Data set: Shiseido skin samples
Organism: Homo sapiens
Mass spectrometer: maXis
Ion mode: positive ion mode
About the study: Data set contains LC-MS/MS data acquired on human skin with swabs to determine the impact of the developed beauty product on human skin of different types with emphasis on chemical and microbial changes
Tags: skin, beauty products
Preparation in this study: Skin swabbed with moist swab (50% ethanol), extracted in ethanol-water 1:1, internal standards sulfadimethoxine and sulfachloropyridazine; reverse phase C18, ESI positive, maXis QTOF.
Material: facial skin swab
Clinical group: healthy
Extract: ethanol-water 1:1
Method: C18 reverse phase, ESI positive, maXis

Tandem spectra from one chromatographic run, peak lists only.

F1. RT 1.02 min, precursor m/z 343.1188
[173.0477,0.28], [209.0328,0.19], [209.0692,0.22], [227.0330,0.54], [228.1202,0.17], [229.0293,0.25], [307.1436,0.88], [313.0917,0.15], [327.2006,0.23], [343.1164,1.00]

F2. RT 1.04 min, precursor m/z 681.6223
[154.0752,1.00], [307.1411,0.08], [397.9715,0.06], [547.5264,0.33], [548.0359,0.20], [549.0823,0.05], [556.5296,0.20], [557.5366,0.06], [614.5784,0.12], [677.9813,0.15]

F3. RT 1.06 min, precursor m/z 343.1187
[117.0160,0.13], [151.0228,0.17], [157.0805,0.29], [185.1706,0.15], [209.0707,0.29], [227.0363,1.00], [245.0404,0.35], [307.1386,0.71], [333.9901,0.14], [343.1213,0.86]

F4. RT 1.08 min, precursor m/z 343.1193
[173.0476,0.58], [189.0436,0.69], [191.0620,0.55], [209.0239,0.37], [209.0698,0.86], [227.0333,0.43], [229.0320,1.00], [238.0648,0.37], [245.0458,0.45], [307.1436,0.83]

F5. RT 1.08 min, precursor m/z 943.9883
[296.9848,0.10], [392.8579,0.06], [520.8058,0.06], [635.5608,0.10], [715.0407,0.07], [724.8032,0.06], [774.4417,0.09], [797.5257,0.08], [811.8953,0.05], [943.9884,1.00]

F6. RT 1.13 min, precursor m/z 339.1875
[146.0636,0.12], [188.0748,0.81], [189.0737,0.31], [205.0952,1.00], [206.1071,0.24], [258.9113,0.20], [287.1109,0.13], [313.1510,0.14], [315.8824,0.17], [320.8989,0.12]

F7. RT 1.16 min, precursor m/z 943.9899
[386.9884,0.06], [398.9851,0.08], [677.9758,0.06], [726.7103,0.06], [735.8210,0.06], [751.8870,0.05], [763.1982,0.05], [830.2968,0.07], [938.7612,0.04], [943.9945,1.00]

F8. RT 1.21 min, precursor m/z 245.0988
[183.1346,0.10], [188.0706,0.15], [195.0150,0.05], [203.0749,0.07], [205.0913,0.12], [209.9247,0.07], [211.1320,0.11], [229.1140,0.05], [230.1244,0.16], [245.0999,1.00]

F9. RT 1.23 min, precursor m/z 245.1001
[173.0426,0.08], [194.8298,0.03], [217.0564,0.04], [220.9762,0.12], [227.0338,0.12], [239.2370,0.08], [245.1004,1.00]

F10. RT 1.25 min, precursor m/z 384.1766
[87.0468,0.39], [157.0844,1.00], [179.1788,0.22], [198.0533,0.21], [237.0605,0.28], [251.0939,0.28], [267.0773,0.19], [289.0392,0.16], [325.0782,0.32], [337.1886,0.23]

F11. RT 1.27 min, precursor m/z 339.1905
[132.0837,0.16], [146.0601,0.11], [181.0549,0.11], [188.0704,0.67], [205.0960,1.00], [206.1035,0.45], [219.0730,0.11], [274.1247,0.11], [292.1644,0.09], [321.1341,0.16]

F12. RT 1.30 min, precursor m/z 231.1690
[95.0893,0.74], [118.0858,0.69], [184.1169,0.79], [196.0555,0.55], [200.0133,0.49], [205.0329,1.00], [205.0537,0.69], [208.0349,0.64], [213.9282,0.81], [213.9595,0.50]

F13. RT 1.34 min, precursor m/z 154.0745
[114.0454,0.27], [121.0287,0.12], [121.0628,0.15], [126.0542,0.21], [131.9665,0.10], [134.0563,0.23], [145.0542,0.18], [154.0725,1.00]

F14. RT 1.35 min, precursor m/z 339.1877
[118.0710,0.09], [146.0588,0.13], [188.0705,1.00], [205.0988,0.46], [205.2094,0.08], [206.0991,0.35], [206.1245,0.10], [235.1011,0.08], [291.1306,0.12], [332.8593,0.17]

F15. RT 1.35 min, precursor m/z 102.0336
[84.9619,0.19], [97.0278,1.00]

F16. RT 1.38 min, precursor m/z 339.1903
[146.0645,0.21], [188.0699,0.84], [205.0947,1.00], [206.0966,0.18], [272.8877,0.14], [274.8392,0.16], [275.9568,0.14], [296.9333,0.19], [299.0251,0.16], [337.1050,0.16]

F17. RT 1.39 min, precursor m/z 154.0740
[93.0354,0.19], [96.0332,0.24], [101.0233,0.21], [105.0387,0.48], [114.0487,0.23], [124.9772,0.19], [125.0040,0.23], [141.0477,0.13], [151.0352,0.13], [154.0757,1.00]

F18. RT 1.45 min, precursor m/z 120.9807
[79.0172,0.26], [84.9596,1.00], [85.9655,0.14], [102.9692,0.32], [120.9775,0.20]

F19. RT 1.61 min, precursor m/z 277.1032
[193.0647,0.22], [194.9142,0.21], [207.0501,0.21], [235.0270,0.36], [235.9524,0.19], [237.0658,0.40], [258.0404,0.18], [266.9442,0.21], [275.1071,0.21], [277.1055,1.00]

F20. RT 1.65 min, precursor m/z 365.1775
[157.0805,0.69], [168.9479,0.54], [228.9977,1.00], [231.1693,0.90], [257.0042,0.52], [279.0685,0.33], [281.1017,0.35], [321.1319,0.52], [347.3164,0.37], [363.3099,0.64]

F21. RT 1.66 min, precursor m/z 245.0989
[134.0116,0.12], [209.0658,0.12], [234.9709,0.06], [245.0955,1.00]

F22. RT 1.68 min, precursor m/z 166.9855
[102.9665,0.07], [125.9893,0.05], [130.9610,0.22], [134.0106,0.07], [138.9941,0.18], [149.0263,0.26], [149.0766,0.17], [166.9858,1.00]

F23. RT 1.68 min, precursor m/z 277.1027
[145.0175,0.30], [173.0564,0.30], [191.0539,0.23], [219.0535,0.40], [234.9511,0.40], [237.0641,1.00], [251.0800,0.28], [257.2390,0.40], [259.0089,0.30], [275.1453,0.24]

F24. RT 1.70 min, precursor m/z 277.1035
[136.1095,0.18], [197.0741,0.14], [198.9265,0.18], [209.0715,0.24], [233.0074,0.15], [234.9206,0.13], [237.0596,0.12], [240.9092,0.11], [266.9442,0.18], [277.1055,1.00]

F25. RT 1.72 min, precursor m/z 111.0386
[79.0450,0.05], [99.0125,0.25], [99.5332,1.00], [108.5364,0.24]

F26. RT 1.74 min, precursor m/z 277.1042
[195.0264,0.17], [209.0766,0.16], [217.0125,0.13], [220.0600,0.14], [238.0727,0.13], [243.0226,0.19], [252.9627,0.17], [269.9223,0.14], [271.9640,0.12], [277.1056,1.00]

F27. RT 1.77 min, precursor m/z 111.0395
[87.0018,0.18], [90.5259,0.31], [97.0660,0.24], [98.5117,1.00], [103.5317,0.26]

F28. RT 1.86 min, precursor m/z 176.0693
[128.0362,0.05], [132.0442,0.07], [136.0723,0.05], [138.9548,0.07], [140.9557,0.07], [141.9550,0.08], [154.0562,0.25], [158.0037,0.06], [158.9619,0.06], [176.0704,1.00]

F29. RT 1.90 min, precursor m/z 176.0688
[119.0374,0.09], [123.0376,0.05], [126.0363,0.01], [132.0451,0.15], [138.9613,0.03], [142.9964,0.03], [156.9772,0.04], [158.9688,0.05], [165.0169,0.03], [176.0687,1.00]

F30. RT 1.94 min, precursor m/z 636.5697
[176.0691,1.00], [330.9892,0.08], [347.0088,0.14], [352.8660,0.09], [386.7426,0.11], [407.0030,0.13], [416.9420,0.12], [466.9732,0.11], [533.9249,0.11], [596.4928,0.14]
